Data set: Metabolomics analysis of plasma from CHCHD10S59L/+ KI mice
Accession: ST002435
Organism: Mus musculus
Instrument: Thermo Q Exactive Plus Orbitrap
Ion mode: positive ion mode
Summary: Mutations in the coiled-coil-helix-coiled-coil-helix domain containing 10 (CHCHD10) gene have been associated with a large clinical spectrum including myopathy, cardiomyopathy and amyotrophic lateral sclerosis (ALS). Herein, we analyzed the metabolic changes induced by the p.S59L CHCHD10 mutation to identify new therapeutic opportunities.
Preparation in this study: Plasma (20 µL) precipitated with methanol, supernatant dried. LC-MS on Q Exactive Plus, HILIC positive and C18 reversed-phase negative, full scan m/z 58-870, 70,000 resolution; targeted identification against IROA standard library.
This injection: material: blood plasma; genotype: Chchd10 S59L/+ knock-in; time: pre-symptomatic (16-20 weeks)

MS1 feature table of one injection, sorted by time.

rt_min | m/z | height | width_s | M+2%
2.66 | 204.087 | 1.5e6 | 15 | -
2.67 | 138.055 | 8.7e5 | 8 | -
2.68 | 383.266 | 5.3e5 | 10 | -
2.68 | 344.229 | 1.4e6 | 8 | -
2.68 | 368.354 | 9.2e5 | 7 | -
2.68 | 186.077 | 6.6e5 | 15 | -
2.68 | 327.202 | 6.4e5 | 7 | -
2.69 | 516.300 | 2.1e6 | 13 | -
2.69 | 498.290 | 2.0e6 | 13 | 4
2.69 | 530.342 | 1.8e6 | 25 | -
2.69 | 480.279 | 1.6e6 | 13 | -
2.69 | 462.269 | 1.5e6 | 12 | -
2.69 | 314.197 | 3.7e5 | 9 | -
2.71 | 534.330 | 1.4e6 | 13 | -
2.71 | 253.101 | 5.1e5 | 8 | -
2.72 | 205.061 | 3.9e5 | 7 | -
2.73 | 387.175 | 1.3e6 | 21 | -
2.73 | 531.346 | 6.8e5 | 23 | -
2.73 | 435.235 | 3.9e5 | 6 | -
2.76 | 257.304 | 4.8e5 | 19 | -
2.77 | 212.067 | 9.4e5 | 4 | -
2.77 | 244.191 | 4.5e5 | 12 | -
2.78 | 231.135 | 5.9e5 | 5 | -
2.78 | 228.171 | 4.0e5 | 9 | -
2.78 | 169.076 | 1.2e6 | 13 | -
2.79 | 342.338 | 2.4e6 | 19 | 4
2.79 | 627.537 | 2.2e6 | 14 | 13
2.79 | 375.175 | 1.2e6 | 22 | -
2.79 | 301.177 | 1.0e6 | 6 | -
2.79 | 185.165 | 5.3e5 | 10 | -
2.79 | 561.359 | 4.4e5 | 10 | -
2.79 | 184.097 | 4.1e5 | 5 | -
2.79 | 385.159 | 3.8e5 | 8 | -
2.80 | 244.166 | 1.0e6 | 9 | -
2.80 | 261.145 | 7.7e5 | 5 | -
2.81 | 226.155 | 1.8e6 | 8 | 5
2.81 | 223.093 | 1.9e6 | 7 | -
2.81 | 222.115 | 9.2e5 | 15 | -
2.82 | 237.106 | 7.1e5 | 15 | -
2.82 | 222.098 | 5.7e5 | 17 | -
2.82 | 205.042 | 1.4e6 | 10 | -
2.82 | 268.151 | 8.0e5 | 8 | -
2.83 | 223.053 | 1.5e6 | 9 | -
2.83 | 163.031 | 5.3e5 | 9 | -
2.84 | 72.045 | 4.9e5 | 8 | -
2.84 | 225.050 | 4.9e5 | 9 | -
2.84 | 245.075 | 4.7e5 | 9 | -
2.86 | 207.039 | 4.6e5 | 9 | -
2.87 | 335.170 | 5.6e5 | 17 | -
2.87 | 358.198 | 4.3e5 | 7 | -
2.90 | 258.109 | 8.6e5 | 7 | -
2.90 | 88.076 | 1.9e6 | 30 | -
2.96 | 275.161 | 1.8e6 | 5 | -
2.96 | 112.076 | 9.5e5 | 6 | -
2.96 | 217.119 | 2.1e6 | 6 | -
2.96 | 262.177 | 4.9e5 | 5 | -
3.00 | 284.161 | 1.5e6 | 5 | -
3.00 | 226.100 | 6.7e5 | 7 | -
3.00 | 188.056 | 4.0e5 | 4 | -
3.00 | 435.396 | 9.6e5 | 7 | -
3.00 | 407.201 | 8.4e5 | 10 | -
3.01 | 190.050 | 2.2e6 | 7 | -
3.01 | 224.066 | 5.3e5 | 7 | -
3.01 | 127.073 | 4.1e5 | 6 | -
3.01 | 412.145 | 2.3e6 | 13 | -
3.01 | 243.080 | 2.1e6 | 7 | -
3.01 | 222.069 | 1.4e6 | 6 | -
3.01 | 603.536 | 5.2e5 | 12 | -
3.01 | 72.082 | 4.6e5 | 32 | -
3.02 | 205.042 | 1.4e6 | 7 | 32
3.02 | 149.101 | 7.3e5 | 108 | -
3.02 | 255.134 | 5.4e5 | 3 | -
3.03 | 209.073 | 1.0e6 | 7 | -
3.03 | 179.044 | 6.9e5 | 5 | -
3.03 | 177.047 | 2.1e6 | 8 | -
3.03 | 150.128 | 4.7e5 | 35 | -
3.04 | 269.150 | 5.3e5 | 5 | -
3.04 | 130.062 | 4.5e5 | 7 | -
3.05 | 228.269 | 6.4e5 | 13 | -
3.05 | 327.192 | 6.3e5 | 4 | -
3.05 | 153.028 | 5.1e5 | 7 | -
3.06 | 142.078 | 4.6e5 | 8 | -
3.06 | 202.108 | 1.1e6 | 9 | -
3.06 | 156.102 | 5.9e5 | 7 | -
3.07 | 445.217 | 4.0e5 | 1 | -
3.07 | 401.191 | 3.7e5 | 2 | -
3.07 | 117.074 | 3.7e5 | 2 | -
3.07 | 61.041 | 2.4e6 | 2 | -
3.07 | 128.062 | 8.5e5 | 2 | -
3.08 | 388.255 | 2.1e6 | 8 | -
3.08 | 115.054 | 1.5e6 | 4 | -
3.08 | 116.062 | 8.1e5 | 3 | -
3.08 | 321.164 | 4.8e5 | 6 | -
3.08 | 410.212 | 4.0e5 | 2 | -
3.08 | 165.028 | 8.3e5 | 5 | -
3.08 | 213.160 | 5.5e5 | 5 | -
3.09 | 138.995 | 5.2e5 | 6 | -
3.09 | 67.055 | 4.4e5 | 4 | -
3.09 | 238.022 | 4.3e5 | 2 | -
3.09 | 114.067 | 4.4e5 | 48 | -
